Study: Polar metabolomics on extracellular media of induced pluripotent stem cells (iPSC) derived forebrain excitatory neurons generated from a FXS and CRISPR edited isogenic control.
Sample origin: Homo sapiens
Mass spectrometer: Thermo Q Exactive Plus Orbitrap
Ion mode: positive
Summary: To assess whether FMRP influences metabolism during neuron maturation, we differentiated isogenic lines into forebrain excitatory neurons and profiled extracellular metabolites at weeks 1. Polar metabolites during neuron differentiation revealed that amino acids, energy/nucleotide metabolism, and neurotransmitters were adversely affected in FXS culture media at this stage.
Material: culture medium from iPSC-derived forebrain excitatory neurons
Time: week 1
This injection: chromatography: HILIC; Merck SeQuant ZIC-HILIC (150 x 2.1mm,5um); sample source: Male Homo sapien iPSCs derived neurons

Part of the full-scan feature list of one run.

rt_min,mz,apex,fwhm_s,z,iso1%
5.61,236.083,2.6e5,7,-,-
5.61,409.211,2.2e5,20,-,-
5.63,312.195,2.8e5,8,-,-
5.63,155.118,2.0e5,11,-,-
5.63,80.050,1.7e5,7,-,-
5.66,515.161,4.2e5,11,-,-
5.66,237.091,3.3e5,27,-,-
5.68,221.095,4.1e5,18,-,-
5.68,237.318,2.2e5,16,-,-
5.70,242.098,3.8e5,21,-,-
5.70,955.398,2.3e5,16,-,-
5.70,79.478,1.6e5,10,-,-
5.73,477.233,4.7e5,10,-,-
5.75,119.300,2.5e5,20,-,-
5.75,174.149,2.0e5,25,-,-
5.75,70.065,1.8e5,13,-,-
5.80,243.106,4.1e5,23,-,-
5.80,106.087,3.0e5,18,-,-
5.80,212.100,2.3e5,10,-,-
5.82,105.045,2.7e5,8,-,-
5.84,239.054,4.4e5,13,-,-
5.84,132.113,2.8e5,13,-,-
5.84,70.074,1.9e5,17,-,-
5.87,132.054,3.3e5,11,-,-
5.89,132.110,4.6e5,17,-,-
5.89,132.086,3.6e5,20,-,-
5.89,607.238,3.2e5,14,-,-
5.89,132.116,2.8e5,24,-,-
5.89,132.151,2.7e5,13,-,-
5.89,158.118,2.4e5,36,-,-
5.91,132.118,4.5e5,14,-,-
5.91,119.069,1.4e5,14,-,-
5.94,297.159,4.7e5,20,-,-
5.94,535.120,4.3e5,31,-,-
5.94,753.250,4.2e5,10,-,-
5.94,262.128,3.7e5,26,-,-
5.94,114.092,2.2e5,7,-,-
5.94,327.206,2.0e5,13,-,-
5.94,409.211,2.0e5,11,-,-
5.94,137.046,1.8e5,6,-,-
5.94,88.022,1.7e5,42,-,-
5.94,115.076,1.2e5,7,-,-
5.94,200.184,1.2e5,49,-,-
5.96,87.027,4.9e5,13,-,-
5.96,143.073,2.8e5,13,-,-
5.96,678.290,2.7e5,16,-,-
5.96,117.057,1.9e5,13,-,-
5.96,168.150,1.3e5,37,-,-
5.96,74.024,8.5e4,9,-,-
5.98,239.139,4.8e5,50,-,-
5.98,759.267,4.6e5,10,1,34
5.98,710.274,2.9e5,10,-,-
5.98,109.064,2.0e5,10,-,-
5.98,228.232,1.2e5,47,-,-
5.98,195.080,1.1e5,11,-,-
6.01,206.094,2.8e5,11,-,-
6.01,515.161,2.7e5,11,-,-
6.01,142.065,2.1e5,13,-,-
6.01,160.076,2.0e5,13,-,-
6.01,775.233,1.4e5,6,-,-
6.01,115.054,1.2e5,13,-,-
6.01,164.092,1.2e5,16,-,-
6.01,370.233,1.1e5,16,-,-
6.01,179.118,8.1e4,33,-,-
6.01,72.045,6.5e4,32,-,-
6.03,159.076,4.2e5,13,-,-
6.03,130.065,3.8e5,24,-,-
6.03,302.114,3.2e5,10,-,-
6.03,189.068,2.6e5,17,-,-
6.03,91.055,2.5e5,26,-,-
6.03,170.118,1.2e5,27,-,-
6.03,163.112,9.7e4,32,-,-
6.03,234.149,5.9e4,33,-,-
6.06,115.087,4.1e5,13,-,-
6.06,521.170,3.5e5,14,-,-
6.06,781.248,2.3e5,9,-,-
6.06,74.060,1.8e5,60,-,-
6.06,369.216,1.7e5,19,-,-
6.06,803.230,1.5e5,7,-,-
6.06,465.165,1.3e5,14,-,-
6.06,215.094,1.2e5,11,-,-
6.06,244.129,1.0e5,11,-,-
6.06,155.082,7.6e4,30,-,-
6.08,472.176,4.7e5,19,1,22
6.08,227.079,3.5e5,10,-,-
6.08,543.150,2.4e5,17,-,-
6.08,235.075,2.4e5,22,-,-
6.08,201.087,2.4e5,13,-,-
6.08,236.082,2.1e5,22,-,-
6.08,223.075,1.7e5,42,-,-
6.08,221.092,1.6e5,11,-,-
6.08,148.043,1.5e5,19,-,-
6.08,188.044,1.1e5,14,-,-
6.08,132.086,1.1e5,10,-,-
6.08,509.141,7.7e4,6,-,-
6.08,128.107,7.1e4,30,-,-
6.10,249.061,3.7e5,16,1,16
6.10,172.116,3.1e5,47,-,-
6.10,86.061,2.7e5,47,-,-
6.10,155.118,2.3e5,45,-,-
6.10,494.158,2.2e5,13,-,-
6.10,205.107,2.1e5,7,-,-
6.10,418.112,1.8e5,22,-,-
6.10,148.097,1.7e5,36,-,-
6.10,299.044,1.7e5,23,-,-
6.10,212.106,1.3e5,14,-,-
6.10,216.067,1.1e5,40,-,-
6.10,195.088,1.0e5,17,-,-
6.10,217.062,8.8e4,27,-,-
6.10,137.071,7.0e4,26,-,-
6.13,100.112,3.8e5,49,-,-
6.13,367.150,3.6e5,13,-,-
6.13,157.076,3.1e5,26,-,-
6.13,183.092,2.9e5,29,-,-
6.13,132.121,2.2e5,7,-,-
6.13,540.220,2.0e5,10,-,-
6.13,93.045,1.9e5,13,-,-
6.13,70.066,1.8e5,40,-,-
6.13,126.066,1.7e5,46,-,-
6.13,202.108,1.5e5,23,-,-
6.13,102.128,1.5e5,32,-,-
6.13,389.131,1.4e5,12,-,-
6.13,174.128,1.3e5,39,-,-
6.13,218.102,1.0e5,17,-,-
6.13,186.076,8.8e4,11,-,-
6.15,85.077,1.7e5,39,-,-
6.15,406.167,1.4e5,33,-,-
6.15,152.082,1.1e5,40,-,-
6.15,200.165,1.1e5,23,-,-
6.15,99.092,1.1e5,11,-,-
6.15,89.071,8.1e4,26,-,-
6.15,229.097,7.3e4,30,-,-
6.15,261.121,7.0e4,27,-,-
6.15,124.076,5.6e4,23,-,-
6.15,105.070,4.9e4,20,-,-
6.15,181.108,4.3e4,16,-,-
6.18,193.134,2.3e5,53,-,-
6.18,140.047,1.2e5,12,-,-
6.18,200.128,8.8e4,19,-,-
6.18,171.092,8.7e4,27,-,-
6.18,513.209,8.3e4,12,-,-
6.18,324.103,6.3e4,9,-,-
6.18,175.098,6.1e4,29,-,-
6.18,165.077,5.9e4,23,-,-
6.18,130.098,5.7e4,22,-,-
6.18,185.129,4.9e4,10,-,-
6.18,183.113,4.6e4,23,-,-
6.20,124.087,4.2e5,29,-,-
6.20,146.980,4.1e5,7,-,-
6.20,123.056,3.1e5,46,-,-
6.20,156.991,2.9e5,32,-,-
6.20,114.092,2.9e5,47,-,-
6.20,202.180,2.0e5,56,-,-
6.20,103.055,1.9e5,24,-,-
6.20,170.081,1.8e5,16,-,-
6.20,133.099,1.7e5,10,-,-
6.20,168.077,1.5e5,35,-,-
6.20,372.319,1.5e5,36,-,-
6.20,125.082,1.4e5,42,-,-
6.20,102.092,1.4e5,42,-,-
6.20,207.107,1.3e5,30,-,-
6.20,241.154,1.2e5,46,-,-
6.20,158.986,9.6e4,25,-,-
6.20,110.060,9.1e4,33,-,-
6.20,115.050,7.0e4,27,-,-
6.20,159.149,6.9e4,29,-,-
6.20,128.095,6.8e4,20,-,-
6.20,138.103,6.6e4,30,-,-
6.20,138.091,5.8e4,19,-,-
6.20,182.118,5.7e4,19,-,-
6.20,224.114,4.9e4,23,-,-
6.20,177.113,4.8e4,25,-,-
6.20,107.049,4.6e4,22,-,-
6.20,150.128,4.5e4,20,-,-
6.22,137.082,1.4e5,35,-,-
6.22,212.087,8.4e4,17,-,-
6.22,164.082,8.1e4,27,-,-
6.22,240.096,7.3e4,12,-,-
6.22,224.092,5.3e4,19,-,-
6.22,235.090,4.1e4,14,-,-
6.25,112.051,4.6e5,16,-,-
6.25,266.075,2.5e5,10,-,-
6.25,140.082,2.5e5,33,-,-
6.25,101.071,1.4e5,33,-,-
6.25,160.097,1.4e5,25,-,-
6.25,226.107,1.3e5,26,-,-
6.25,133.076,1.2e5,40,-,-
6.25,244.093,1.1e5,17,-,-
6.25,203.082,1.0e5,33,-,-
6.25,96.045,8.4e4,33,-,-
6.25,150.103,7.5e4,26,-,-
6.25,175.144,7.2e4,26,-,-
6.25,139.098,7.1e4,23,-,-
6.25,210.134,7.0e4,32,-,-
6.25,261.031,6.8e4,26,-,-
6.25,84.045,6.4e4,35,-,-
6.25,167.082,6.0e4,29,-,-
6.25,477.163,5.4e4,12,-,-
6.27,160.060,3.1e5,14,-,-
6.27,132.121,3.1e5,19,-,-
